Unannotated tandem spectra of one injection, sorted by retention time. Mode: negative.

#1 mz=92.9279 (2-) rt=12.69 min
92.9280 (100), 93.0345 (10), 93.0457 (7)

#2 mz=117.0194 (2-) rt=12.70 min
73.0291 (100), 99.0088 (11), 99.9258 (2), 117.0194 (30)

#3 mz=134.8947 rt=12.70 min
92.0254 (2), 99.9259 (1), 134.8948 (100)

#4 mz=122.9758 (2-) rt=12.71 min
59.0132 (2), 64.9697 (2), 79.9571 (65), 94.9808 (56), 122.9759 (100)

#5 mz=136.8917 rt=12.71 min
93.0458 (37), 99.9258 (1), 136.8919 (100)

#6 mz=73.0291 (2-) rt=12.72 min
51.0366 (1), 59.4624 (1), 66.0057 (1), 67.2475 (1), 68.4605 (1), 73.0291 (100), 78.3921 (1), 78.7362 (1), 79.3452 (1)

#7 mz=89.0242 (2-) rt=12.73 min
71.0134 (2), 87.0086 (1), 89.0243 (100), 91.6321 (2)

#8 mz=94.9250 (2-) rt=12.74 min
76.9697 (2), 79.9571 (40), 91.6314 (2), 91.6345 (2), 94.9250 (100)

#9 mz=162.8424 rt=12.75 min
65.9111 (1), 119.0502 (6), 127.9714 (1), 136.0406 (1), 160.9565 (1), 162.8398 (100)

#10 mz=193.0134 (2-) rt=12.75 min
54.8171 (7), 62.0842 (6), 63.2696 (6), 71.0134 (7), 78.9588 (100), 86.8854 (7), 91.6329 (23), 101.0244 (13), 116.0130 (8), 128.2300 (8), 130.8786 (8), 134.2952 (7), 155.4932 (7), 157.0368 (13)

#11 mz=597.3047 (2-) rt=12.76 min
50.6764 (2), 78.9587 (16), 96.9697 (5), 152.9960 (66), 223.0014 (6), 241.0120 (42), 279.2324 (1), 281.2487 (100), 315.0489 (19), 597.3049 (6)

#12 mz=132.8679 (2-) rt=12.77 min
132.8679 (100), 132.9002 (9)

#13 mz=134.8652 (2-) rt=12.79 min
92.0253 (3), 99.9257 (2), 134.8655 (100)

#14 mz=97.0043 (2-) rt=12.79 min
54.6341 (1), 64.8414 (1), 69.7753 (1), 78.9588 (21), 79.9571 (1), 81.9530 (3), 81.9614 (1), 92.4466 (1), 97.0043 (100)

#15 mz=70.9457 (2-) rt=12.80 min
56.0459 (80), 56.2493 (92), 57.4732 (100), 59.0816 (84), 66.8194 (96), 67.7680 (85), 70.9457 (84), 75.2733 (86), 79.3671 (92), 85.4337 (93)

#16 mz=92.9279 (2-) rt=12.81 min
92.9279 (100), 93.0345 (9), 93.0457 (3)

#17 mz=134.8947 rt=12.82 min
92.0253 (2), 99.9257 (1), 134.8947 (100)

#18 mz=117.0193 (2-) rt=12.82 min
73.0291 (100), 99.0088 (10), 99.9259 (2), 117.0194 (33)

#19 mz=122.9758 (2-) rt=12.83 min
64.9699 (3), 67.0296 (1), 79.9571 (63), 94.9808 (57), 122.9759 (100)

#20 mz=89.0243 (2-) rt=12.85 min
71.0135 (2), 87.0086 (2), 89.0243 (100)

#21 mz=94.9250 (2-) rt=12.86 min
76.9697 (2), 79.9571 (45), 94.9250 (100)

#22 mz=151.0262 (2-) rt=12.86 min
91.6325 (2), 92.9279 (4), 108.0204 (19), 126.0308 (1), 151.0262 (100)

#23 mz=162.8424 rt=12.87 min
119.0502 (5), 120.0399 (1), 136.0402 (1), 162.8396 (100)

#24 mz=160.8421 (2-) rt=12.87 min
91.6318 (1), 99.0451 (1), 116.9287 (1), 160.8422 (100)

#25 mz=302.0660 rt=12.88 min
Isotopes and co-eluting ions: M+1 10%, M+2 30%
60.2941 (66), 62.9518 (84), 67.6301 (79), 84.5292 (71), 86.5501 (85), 89.4968 (71), 157.4526 (100)

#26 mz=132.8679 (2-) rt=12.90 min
132.8680 (100), 132.9002 (7), 133.0507 (1)

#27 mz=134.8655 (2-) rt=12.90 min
92.0254 (3), 99.9258 (2), 134.8655 (100)

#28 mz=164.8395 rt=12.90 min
59.0133 (1), 93.0344 (1), 121.0295 (2), 121.0658 (1), 164.8395 (100)

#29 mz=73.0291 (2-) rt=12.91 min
54.9666 (1), 63.2342 (1), 63.6224 (1), 73.0291 (100)

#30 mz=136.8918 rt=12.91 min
93.0346 (3), 93.0458 (4), 99.9259 (1), 136.8919 (100)

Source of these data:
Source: Mus musculus
Instrument: Thermo Exactive Plus Orbitrap
Study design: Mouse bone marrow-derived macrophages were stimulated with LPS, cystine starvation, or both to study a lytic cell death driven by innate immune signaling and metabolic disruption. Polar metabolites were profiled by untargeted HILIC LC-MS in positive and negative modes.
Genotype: wild type
Material: bone marrow-derived macrophages
Treatment: cystine starvation
Time: 9 h
Method: HILIC, negative mode
Study: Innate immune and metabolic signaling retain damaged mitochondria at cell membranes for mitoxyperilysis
